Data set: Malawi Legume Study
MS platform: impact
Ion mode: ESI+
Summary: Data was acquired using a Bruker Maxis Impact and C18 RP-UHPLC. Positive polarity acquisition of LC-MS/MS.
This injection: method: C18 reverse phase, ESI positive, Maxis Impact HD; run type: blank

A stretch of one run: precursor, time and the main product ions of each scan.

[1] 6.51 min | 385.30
90.04,"0.06"
97.46,"0.06"
98.96,"0.08"
119.05,"0.09"
121.03,"0.06"
129.23,"0.08"
157.06,"0.06"
172.94,"0.07"
227.13,"0.13"
231.06,"0.08"
243.64,"0.06"
244.65,"0.05"
251.65,"0.09"
282.36,"0.08"
288.13,"0.05"
314.21,"0.09"
316.09,"0.07"
340.42,"0.06"
342.89,"0.07"
343.24,"0.08"
359.16,"0.06"
363.22,"0.07"
367.37,"0.07"
369.35,"0.08"
383.25,"0.07"
383.31,"0.06"
385.25,"0.11"
385.30,"1.00"

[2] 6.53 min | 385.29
126.32,"0.06"
192.15,"0.06"
261.18,"0.07"
264.02,"0.06"
269.21,"0.14"
291.63,"0.07"
304.96,"0.07"
324.32,"0.06"
325.20,"0.05"
325.33,"0.12"
326.62,"0.07"
330.58,"0.07"
335.94,"0.05"
341.19,"0.10"
357.23,"0.05"
371.64,"0.13"
375.82,"0.05"
383.33,"0.09"
383.36,"0.07"
385.19,"0.07"
385.29,"1.00"
385.39,"0.16"

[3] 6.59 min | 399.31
123.04,"0.07"
193.94,"0.06"
197.09,"0.07"
199.07,"0.08"
216.98,"0.08"
217.04,"0.07"
244.96,"0.08"
262.91,"0.06"
264.03,"0.08"
265.02,"0.10"
268.02,"0.08"
294.98,"0.08"
299.16,"0.11"
311.96,"0.06"
319.01,"0.07"
333.62,"0.08"
337.09,"0.07"
339.23,"0.08"
349.04,"0.08"
364.05,"0.07"
367.57,"0.11"
376.11,"0.07"
384.28,"0.06"
392.87,"0.07"
397.54,"0.08"
399.22,"0.07"
399.28,"0.25"
399.31,"1.00"

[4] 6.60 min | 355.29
77.01,"0.06"
79.02,"0.07"
81.07,"0.05"
85.05,"0.07"
90.98,"0.06"
107.05,"0.06"
125.14,"0.07"
129.08,"0.08"
166.98,"0.05"
171.08,"0.08"
181.24,"0.06"
184.07,"0.09"
220.92,"0.04"
226.95,"0.07"
247.04,"0.04"
264.95,"0.11"
299.16,"0.09"
314.30,"0.04"
318.66,"0.07"
325.89,"0.05"
326.91,"0.05"
327.91,"0.05"
331.30,"0.23"
332.31,"0.15"
339.96,"0.07"
353.17,"0.05"
353.24,"0.07"
355.28,"1.00"

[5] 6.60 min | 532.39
115.05,"0.16"
168.93,"0.15"
216.98,"0.18"
250.07,"0.16"
268.93,"0.17"
283.11,"0.17"
296.96,"0.19"
324.91,"0.11"
337.18,"0.16"
339.23,"0.14"
343.01,"0.15"
352.85,"0.14"
356.41,"0.14"
410.34,"0.20"
415.23,"0.16"
460.29,"0.20"
464.23,"0.10"
472.12,"0.15"
475.30,"0.10"
481.49,"0.14"
486.79,"0.11"
499.02,"0.14"
503.73,"0.14"
504.25,"0.19"
512.08,"0.32"
530.49,"0.22"
532.34,"0.34"
532.39,"1.00"

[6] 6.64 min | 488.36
139.12,"0.19"
144.88,"0.17"
176.04,"0.14"
176.96,"0.15"
226.96,"0.23"
260.04,"0.16"
277.03,"0.31"
287.38,"0.14"
299.26,"0.18"
311.01,"0.19"
313.27,"0.28"
329.03,"0.23"
342.24,"0.13"
343.22,"0.12"
355.21,"0.17"
401.22,"0.13"
405.36,"0.19"
408.32,"0.22"
414.01,"0.15"
431.17,"0.13"
432.12,"0.15"
435.25,"0.14"
441.30,"0.13"
467.15,"0.25"
486.18,"0.15"
486.43,"0.19"
486.81,"0.17"
488.36,"1.00"

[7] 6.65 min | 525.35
80.95,"0.06"
88.04,"0.19"
95.08,"0.07"
106.05,"0.28"
109.10,"0.08"
128.87,"0.09"
155.01,"0.12"
189.05,"0.06"
200.90,"0.08"
210.97,"0.06"
242.05,"0.08"
260.06,"0.15"
307.14,"0.08"
339.29,"0.12"
341.30,"1.00"
342.31,"0.24"
343.32,"0.07"
354.29,"0.08"
355.32,"0.07"
421.27,"0.13"
449.96,"0.08"
455.02,"0.08"
456.03,"0.07"
457.12,"0.07"
462.16,"0.06"
508.30,"0.12"
509.32,"0.09"
525.35,"0.91"

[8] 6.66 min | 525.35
80.01,"0.09"
88.04,"0.19"
95.08,"0.06"
106.05,"0.28"
133.09,"0.06"
155.01,"0.11"
173.03,"0.10"
217.15,"0.07"
246.94,"0.07"
339.28,"0.08"
340.30,"0.07"
341.26,"0.08"
341.31,"1.00"
341.74,"0.06"
342.32,"0.19"
368.47,"0.07"
368.69,"0.06"
421.28,"0.10"
422.27,"0.06"
423.27,"0.07"
453.06,"0.09"
463.16,"0.09"
474.84,"0.07"
491.97,"0.08"
508.30,"0.10"
509.41,"0.09"
525.28,"0.15"
525.35,"0.44"

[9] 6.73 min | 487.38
90.98,"0.05"
136.92,"0.07"
140.08,"0.05"
141.07,"0.05"
173.02,"0.04"
200.51,"0.04"
296.87,"0.07"
303.30,"0.05"
313.23,"0.09"
313.28,"0.10"
321.66,"0.04"
362.27,"0.05"
392.23,"0.04"
394.01,"0.04"
394.11,"0.04"
413.19,"0.04"
421.23,"0.06"
430.84,"0.04"
435.00,"0.07"
439.88,"0.04"
444.93,"0.07"
446.97,"0.05"
460.21,"0.08"
462.83,"0.07"
468.29,"0.04"
485.26,"0.06"
487.26,"0.11"
487.37,"1.00"

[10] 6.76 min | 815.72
86.10,"0.02"
90.98,"0.03"
184.08,"1.00"
185.08,"0.08"
228.89,"0.03"
233.03,"0.02"
264.26,"0.03"
292.10,"0.02"
297.12,"0.03"
319.12,"0.03"
355.03,"0.03"
366.12,"0.02"
366.15,"0.03"
535.54,"0.03"
552.54,"0.13"
553.54,"0.13"
554.17,"0.03"
577.52,"0.02"
612.64,"0.03"
702.98,"0.03"
795.63,"0.03"
810.00,"0.03"
812.60,"0.02"
812.84,"0.02"
813.58,"0.05"
813.68,"0.11"
815.40,"0.03"
815.70,"0.20"

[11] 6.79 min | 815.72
86.09,"0.03"
86.11,"0.05"
104.11,"0.03"
140.94,"0.03"
142.54,"0.03"
143.01,"0.03"
184.08,"1.00"
185.07,"0.10"
197.72,"0.03"
223.10,"0.03"
226.95,"0.04"
264.27,"0.04"
306.96,"0.03"
308.29,"0.03"
322.31,"0.03"
349.30,"0.05"
433.18,"0.03"
493.23,"0.03"
525.01,"0.03"
552.54,"0.22"
553.53,"0.12"
628.72,"0.03"
661.43,"0.03"
719.74,"0.03"
764.70,"0.04"
775.40,"0.03"
813.68,"0.12"
815.68,"0.12"

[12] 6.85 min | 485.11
113.85,"0.09"
141.17,"0.11"
168.06,"0.10"
201.00,"0.17"
204.98,"0.12"
211.14,"0.10"
242.16,"0.12"
260.05,"0.09"
265.09,"0.13"
283.17,"0.10"
285.10,"0.17"
296.66,"0.13"
299.26,"0.17"
308.88,"0.10"
313.28,"0.29"
333.51,"0.12"
375.65,"0.13"
379.26,"0.10"
398.47,"0.11"
399.97,"0.11"
401.53,"0.12"
405.16,"0.11"
409.09,"0.11"
419.18,"0.16"
428.37,"0.20"
452.99,"0.10"
462.54,"0.15"
485.12,"1.00"

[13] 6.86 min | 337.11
162.00,"0.07"
171.12,"0.08"
185.05,"0.08"
186.06,"0.05"
190.00,"0.05"
239.03,"0.09"
268.18,"0.05"
268.91,"0.07"
271.39,"0.09"
277.12,"0.12"
278.00,"0.10"
294.21,"0.05"
297.10,"0.07"
337.04,"0.08"
337.11,"1.00"
337.16,"0.10"

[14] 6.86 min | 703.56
86.10,"0.07"
125.00,"0.19"
156.05,"0.06"
158.08,"0.06"
160.99,"0.06"
184.07,"1.00"
185.04,"0.08"
185.08,"0.22"
195.52,"0.06"
216.91,"0.06"
312.67,"0.06"
313.28,"0.06"
339.30,"0.09"
362.85,"0.07"
362.93,"0.07"
442.35,"0.05"
519.24,"0.05"
563.49,"0.05"
564.79,"0.07"
566.52,"0.07"
566.57,"0.07"
584.79,"0.06"
606.44,"0.08"
655.08,"0.07"
658.48,"0.06"
690.54,"0.08"
703.49,"0.07"
703.58,"0.42"

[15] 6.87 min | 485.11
121.59,"0.05"
126.10,"0.05"
155.02,"0.09"
160.93,"0.04"
193.97,"0.08"
218.19,"0.05"
237.06,"0.04"
239.02,"0.04"
254.92,"0.05"
260.90,"0.04"
269.07,"0.07"
299.08,"0.09"
299.26,"0.24"
300.26,"0.06"
313.26,"0.09"
338.19,"0.05"
354.90,"0.06"
368.14,"0.04"
371.22,"0.04"
393.24,"0.04"
425.18,"0.04"
444.38,"0.04"
445.98,"0.04"
452.74,"0.06"
474.23,"0.05"
485.12,"1.00"
485.17,"0.06"
485.42,"0.06"

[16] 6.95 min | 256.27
95.09,"0.05"
107.08,"0.08"
109.10,"0.07"
147.60,"0.11"
186.93,"0.08"
214.22,"0.06"
230.16,"0.10"
236.85,"0.07"
239.24,"0.07"
250.94,"0.06"
252.98,"0.05"
256.27,"1.00"

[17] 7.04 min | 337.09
128.11,"0.06"
172.44,"0.06"
175.14,"0.05"
180.82,"0.06"
282.57,"0.06"
316.91,"0.04"
331.48,"0.09"
336.84,"0.07"
337.11,"1.00"
337.16,"0.06"

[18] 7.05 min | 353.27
95.01,"0.10"
117.07,"0.08"
123.69,"0.08"
131.09,"0.07"
141.11,"0.08"
147.09,"0.14"
147.12,"0.06"
157.11,"0.09"
158.11,"0.06"
175.04,"0.06"
184.07,"0.18"
186.09,"0.07"
188.01,"0.10"
201.17,"0.08"
215.18,"0.06"
217.07,"0.06"
232.46,"0.06"
264.27,"0.24"
265.27,"0.11"
303.30,"0.07"
313.29,"0.08"
331.30,"0.20"
332.31,"0.09"
341.75,"0.08"
349.32,"0.08"
350.13,"0.13"
353.08,"0.08"
353.27,"1.00"

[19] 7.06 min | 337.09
95.09,"0.04"
139.04,"0.03"
163.15,"0.06"
224.09,"0.04"
280.10,"0.06"
285.63,"0.05"
291.27,"0.03"
299.31,"0.05"
304.95,"0.03"
321.22,"0.05"
337.11,"1.00"

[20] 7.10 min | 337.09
107.96,"0.12"
125.02,"0.07"
134.01,"0.06"
140.96,"0.07"
162.92,"0.06"
211.94,"0.06"
240.23,"0.06"
316.93,"0.06"
335.28,"0.07"
337.06,"0.08"
337.11,"1.00"
337.20,"0.07"

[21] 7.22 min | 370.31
146.07,"0.65"
156.98,"0.89"
189.07,"0.43"
218.94,"0.46"
230.85,"0.54"
236.99,"0.51"
295.50,"1.00"
309.00,"0.57"
324.89,"0.70"
328.48,"1.00"
368.54,"0.81"
370.30,"0.73"
370.39,"0.62"

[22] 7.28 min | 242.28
112.05,"0.07"
143.98,"0.06"
167.14,"0.07"
211.06,"0.09"
212.14,"0.08"
242.26,"0.14"
242.29,"1.00"

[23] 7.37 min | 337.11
82.95,"0.05"
176.08,"0.06"
181.17,"0.05"
215.05,"0.06"
239.09,"0.05"
299.45,"0.07"
303.30,"0.05"
328.11,"0.05"
334.90,"0.05"
336.77,"0.05"
337.02,"0.11"
337.11,"1.00"
337.17,"0.05"
337.23,"0.05"
337.31,"0.06"

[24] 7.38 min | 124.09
83.06,"0.06"
95.05,"0.05"
107.06,"0.07"
124.04,"0.10"
124.09,"1.00"

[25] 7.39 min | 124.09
107.06,"0.03"
108.37,"0.05"
116.98,"0.04"
124.09,"1.00"

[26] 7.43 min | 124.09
76.52,"0.03"
83.06,"0.04"
84.06,"0.05"
84.96,"0.05"
117.96,"0.04"
124.09,"1.00"

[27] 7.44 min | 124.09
115.97,"0.07"
124.09,"1.00"

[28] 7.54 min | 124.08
82.07,"0.07"
102.95,"0.08"
116.94,"0.05"
124.04,"0.15"
124.09,"1.00"
124.15,"0.04"
124.32,"0.05"

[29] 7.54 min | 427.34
109.08,"0.08"
119.09,"0.06"
156.08,"0.06"
181.10,"0.06"
217.51,"0.08"
226.95,"0.12"
248.87,"0.07"
262.02,"0.08"
264.99,"0.05"
302.91,"0.06"
328.91,"0.05"
336.33,"0.12"
366.53,"0.06"
371.21,"0.07"
381.80,"0.06"
395.13,"0.05"
399.27,"0.05"
424.45,"0.05"
425.30,"0.12"
427.15,"0.07"
427.26,"0.11"
427.34,"1.00"

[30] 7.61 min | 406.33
111.08,"0.05"
127.15,"0.07"
163.15,"0.06"
165.02,"0.05"
184.07,"0.33"
184.90,"0.05"
201.06,"0.10"
237.82,"0.04"
256.21,"0.08"
264.27,"0.20"
265.15,"0.05"
267.12,"0.04"
324.15,"0.06"
358.28,"0.05"
360.33,"0.13"
361.32,"0.04"
371.37,"0.08"
379.32,"0.08"
384.79,"0.05"
387.18,"0.05"
399.34,"0.05"
401.82,"0.05"
404.02,"0.07"
404.27,"0.09"
406.33,"1.00"
406.58,"0.06"

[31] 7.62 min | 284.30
80.94,"0.04"
90.98,"0.07"
107.09,"0.06"
109.10,"0.05"
114.09,"0.08"
121.10,"0.06"
137.13,"0.07"
149.10,"0.06"
151.15,"0.06"
191.18,"0.05"
195.18,"0.07"
211.24,"0.04"
216.92,"0.12"
251.91,"0.06"
252.95,"0.07"
255.13,"0.05"
284.30,"1.00"

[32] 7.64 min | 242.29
131.06,"0.09"
163.08,"0.05"
170.06,"0.13"
184.89,"0.06"
185.41,"0.11"
223.07,"0.10"
242.29,"1.00"

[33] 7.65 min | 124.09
84.09,"0.03"
96.06,"0.06"
113.75,"0.04"
123.88,"0.06"
123.93,"0.04"
123.96,"0.04"
124.04,"0.04"
124.09,"1.00"

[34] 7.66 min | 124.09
84.06,"0.07"
85.96,"0.04"
92.55,"0.02"
109.16,"0.04"
115.97,"0.04"
124.04,"0.03"
124.09,"1.00"

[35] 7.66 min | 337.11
97.91,"0.06"
139.11,"0.11"
193.19,"0.05"
198.19,"0.05"
198.88,"0.05"
234.91,"0.11"
242.84,"0.05"
300.46,"0.08"
322.33,"0.05"
336.88,"0.06"
337.04,"0.08"
337.11,"1.00"

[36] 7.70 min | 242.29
88.08,"0.09"
107.97,"0.05"
144.03,"0.06"
182.88,"0.07"
184.89,"0.11"
237.92,"0.06"
240.08,"0.07"
242.29,"1.00"

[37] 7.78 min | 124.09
105.56,"0.07"
124.09,"1.00"

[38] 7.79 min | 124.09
123.09,"0.15"
123.20,"0.03"
123.95,"0.03"
124.09,"1.00"

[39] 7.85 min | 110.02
86.51,"0.08"
87.00,"0.12"
87.50,"0.12"
88.00,"0.18"
91.98,"0.12"
95.51,"0.26"
97.01,"0.52"
98.86,"0.09"
99.02,"0.15"
99.51,"0.56"
106.02,"1.00"
107.01,"0.20"
110.07,"0.13"

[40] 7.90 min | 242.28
145.07,"0.06"
197.99,"0.06"
201.19,"0.05"
228.90,"0.07"
242.29,"1.00"

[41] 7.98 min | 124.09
83.06,"0.05"
123.97,"0.02"
124.04,"0.02"
124.09,"1.00"

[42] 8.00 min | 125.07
84.05,"0.17"
84.07,"0.23"
116.98,"0.14"
125.08,"1.00"
125.27,"0.22"

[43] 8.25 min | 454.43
93.07,"0.03"
95.09,"0.03"
121.10,"0.08"
138.13,"0.10"
166.12,"0.08"
178.01,"0.03"
184.14,"0.36"
184.86,"0.03"
185.15,"0.04"
186.14,"0.03"
268.30,"0.03"
270.32,"0.24"
271.32,"0.04"
302.15,"0.03"
326.55,"0.03"
329.25,"0.03"
337.19,"0.04"
339.18,"0.03"
392.57,"0.03"
408.42,"0.05"
409.28,"0.03"
413.28,"0.03"
436.34,"0.04"
436.42,"1.00"
437.13,"0.05"
437.42,"0.36"
438.42,"0.04"
454.43,"0.52"

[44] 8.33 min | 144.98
104.05,"0.04"
117.96,"0.05"
121.97,"1.00"
122.35,"0.04"
123.97,"0.11"
129.03,"0.08"
144.98,"0.30"

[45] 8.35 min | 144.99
88.49,"0.06"
98.96,"0.07"
121.97,"1.00"
122.97,"0.05"
131.97,"0.14"
144.99,"0.40"

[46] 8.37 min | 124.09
83.06,"0.01"
107.06,"0.02"
112.04,"0.01"
124.03,"0.01"
124.09,"1.00"
124.36,"0.02"

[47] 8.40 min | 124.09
83.06,"0.03"
84.05,"0.03"
84.07,"0.02"
117.56,"0.03"
118.96,"0.02"
123.82,"0.03"
124.09,"1.00"

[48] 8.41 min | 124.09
83.06,"0.01"
116.97,"0.02"
122.38,"0.01"
124.09,"1.00"

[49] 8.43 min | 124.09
116.97,"0.01"
123.97,"0.02"
124.01,"0.01"
124.09,"1.00"

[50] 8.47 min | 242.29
85.10,"0.09"
86.09,"0.04"
99.12,"0.05"
109.11,"0.04"
113.06,"0.05"
184.09,"0.03"
185.11,"0.04"
207.89,"0.05"
224.09,"0.04"
230.22,"0.04"
233.90,"0.04"
238.88,"0.03"
242.25,"0.10"
242.29,"1.00"

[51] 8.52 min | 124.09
75.04,"0.01"
83.06,"0.02"
115.96,"0.01"
116.96,"0.01"
123.97,"0.01"
124.01,"0.01"
124.04,"0.01"
124.09,"1.00"
